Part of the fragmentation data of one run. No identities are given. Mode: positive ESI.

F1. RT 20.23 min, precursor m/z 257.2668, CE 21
DOMINANT (> 33 %): 257.2668. MINOR (≤ 8 %): 81.9701 130.1005 147.8356 148.0809 195.0129 196.0052 221.0650.

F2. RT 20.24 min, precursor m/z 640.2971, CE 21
DOMINANT (> 33 %): 102.1277. INTERMEDIATE (8–33 %): 105.9424 179.8072 530.8335 626.2951.

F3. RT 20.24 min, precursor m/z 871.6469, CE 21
DOMINANT (> 33 %): 209.2012. INTERMEDIATE (8–33 %): 108.0776 111.8956 118.0882 231.1756 437.7366 575.0919 597.5715 616.9092 841.7186 858.5526.

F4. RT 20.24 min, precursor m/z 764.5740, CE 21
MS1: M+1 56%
DOMINANT (> 33 %): 102.1276. INTERMEDIATE (8–33 %): 103.1312 170.8609 224.1803 325.1386 429.8619 534.8618.

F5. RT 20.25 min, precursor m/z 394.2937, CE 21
DOMINANT (> 33 %): 53.9971 57.0699 88.0237 144.0330 149.0231 151.0284 195.1237 209.1170 394.2968.

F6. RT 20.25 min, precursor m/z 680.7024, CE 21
DOMINANT (> 33 %): 88.1122 182.1858 253.1416 625.0423 680.7028.

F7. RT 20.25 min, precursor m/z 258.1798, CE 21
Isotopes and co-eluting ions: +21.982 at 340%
DOMINANT (> 33 %): 258.1789. MINOR (≤ 8 %): 52.0680 66.9471 78.9983 119.8461 187.9939 196.0045.

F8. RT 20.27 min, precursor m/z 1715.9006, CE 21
DOMINANT (> 33 %): 164.2704 167.5937 174.0780 180.9576 218.0751 223.4126 226.8992 528.7548 999.5961.

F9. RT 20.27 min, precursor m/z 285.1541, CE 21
DOMINANT (> 33 %): 116.9661 159.0129 201.0600 243.1070 285.1541. INTERMEDIATE (8–33 %): 199.0448 241.0913. MINOR (≤ 8 %): 152.0092 186.2016 203.0708.

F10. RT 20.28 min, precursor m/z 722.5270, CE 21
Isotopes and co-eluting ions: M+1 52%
DOMINANT (> 33 %): 722.5271. INTERMEDIATE (8–33 %): 495.2674 551.3293 607.3901 663.4537. MINOR (≤ 8 %): 147.8542 157.1283 234.9668 380.3767 582.9044.

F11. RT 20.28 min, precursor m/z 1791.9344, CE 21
DOMINANT (> 33 %): 205.5799 212.3035 215.0241 265.6136 384.4077 517.9601 603.9563 1076.8615 1773.2025.

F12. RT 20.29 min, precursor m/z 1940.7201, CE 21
DOMINANT (> 33 %): 152.4029 164.7787 280.9236 369.1217 700.0568 780.7936 1212.3967 1837.3245.

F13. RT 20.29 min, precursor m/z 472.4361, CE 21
DOMINANT (> 33 %): 51.9107 102.1276 162.8392 229.2374 459.9413.

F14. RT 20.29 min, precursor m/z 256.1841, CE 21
DOMINANT (> 33 %): 256.1841. MINOR (≤ 8 %): 125.1070 194.0093.

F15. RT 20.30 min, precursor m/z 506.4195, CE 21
DOMINANT (> 33 %): 60.0808 84.0451 116.1067 155.9628 219.0239 351.6904 438.3704.

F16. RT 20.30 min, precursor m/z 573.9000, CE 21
DOMINANT (> 33 %): 64.9772 70.0717 70.9959 247.8777 278.1415 445.2957 467.0582 538.2613 564.9060.

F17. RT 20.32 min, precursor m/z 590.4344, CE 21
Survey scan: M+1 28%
DOMINANT (> 33 %): 102.1276. INTERMEDIATE (8–33 %): 214.0752 330.8453 421.1411 435.8701 590.4286.

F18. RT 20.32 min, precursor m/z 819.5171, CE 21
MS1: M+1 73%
DOMINANT (> 33 %): 88.1123 131.0028 156.1748 157.1782 214.0522 429.2393 639.7329.

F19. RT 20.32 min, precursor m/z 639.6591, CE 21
DOMINANT (> 33 %): 102.1278. INTERMEDIATE (8–33 %): 67.8899 77.0982 77.1124 103.1309 130.9229 170.1777 177.0276 255.3169 435.2962 538.5373 606.1364 639.6611.

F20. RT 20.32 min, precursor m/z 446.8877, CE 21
DOMINANT (> 33 %): 149.0234 174.9381 240.0361 327.7611.

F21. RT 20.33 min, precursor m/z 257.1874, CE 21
DOMINANT (> 33 %): 257.1875. MINOR (≤ 8 %): 63.9224 149.8607 195.0121.

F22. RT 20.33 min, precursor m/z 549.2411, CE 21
DOMINANT (> 33 %): 64.0859 85.0191 137.1120 170.0698 249.3147 542.9920.

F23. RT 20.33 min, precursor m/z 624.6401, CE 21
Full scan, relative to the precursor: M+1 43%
DOMINANT (> 33 %): 88.1121 513.2555. INTERMEDIATE (8–33 %): 69.9246 89.1159 358.7326 376.2950 446.5449 514.2651 538.5363 566.5698 569.3172 589.7368.

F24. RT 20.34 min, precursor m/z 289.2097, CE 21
DOMINANT (> 33 %): 88.1121. INTERMEDIATE (8–33 %): 75.0623 139.1450 140.8251 146.8681 209.0175 261.8938.

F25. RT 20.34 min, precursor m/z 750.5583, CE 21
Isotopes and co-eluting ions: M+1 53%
DOMINANT (> 33 %): 88.1120 750.5582.

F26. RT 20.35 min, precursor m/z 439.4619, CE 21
DOMINANT (> 33 %): 52.9714 216.1369 281.3397 343.2956 433.1339.

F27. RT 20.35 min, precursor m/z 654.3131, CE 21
DOMINANT (> 33 %): 88.1120. INTERMEDIATE (8–33 %): 202.0050 322.9544 491.5407 559.2556 594.1470.

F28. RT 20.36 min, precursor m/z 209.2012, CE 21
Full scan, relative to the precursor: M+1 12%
DOMINANT (> 33 %): 209.2010. MINOR (≤ 8 %): 149.0233 167.0340.

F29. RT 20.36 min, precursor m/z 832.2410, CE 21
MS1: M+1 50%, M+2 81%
DOMINANT (> 33 %): 355.0697 832.2387. INTERMEDIATE (8–33 %): 239.0955 281.0514 299.0624. MINOR (≤ 8 %): 107.9662 221.0852 260.2888 312.3173 319.9196 356.0700 415.0348 423.7282 436.2886 443.2414 497.9695 503.1043 625.0214.

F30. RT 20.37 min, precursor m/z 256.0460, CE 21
DOMINANT (> 33 %): 194.0093 256.0461. INTERMEDIATE (8–33 %): 125.1074.

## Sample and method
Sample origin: Homo sapiens; human cytomegalovirus
Acquired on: Thermo Orbitrap Exploris 240
Study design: Human foreskin fibroblasts infected with HCMV were treated with the viral DNA synthesis inhibitor phosphonoacetic acid or water vehicle. The study tests whether late viral gene expression is required for the increase in phosphatidylcholine lipids seen in infection.
Method: positive mode, reversed phase C18
Strain: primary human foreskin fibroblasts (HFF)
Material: cultured primary fibroblast cells
Treatment: HCMV infection with vehicle (water)
Time: 72 hours post infection
Study: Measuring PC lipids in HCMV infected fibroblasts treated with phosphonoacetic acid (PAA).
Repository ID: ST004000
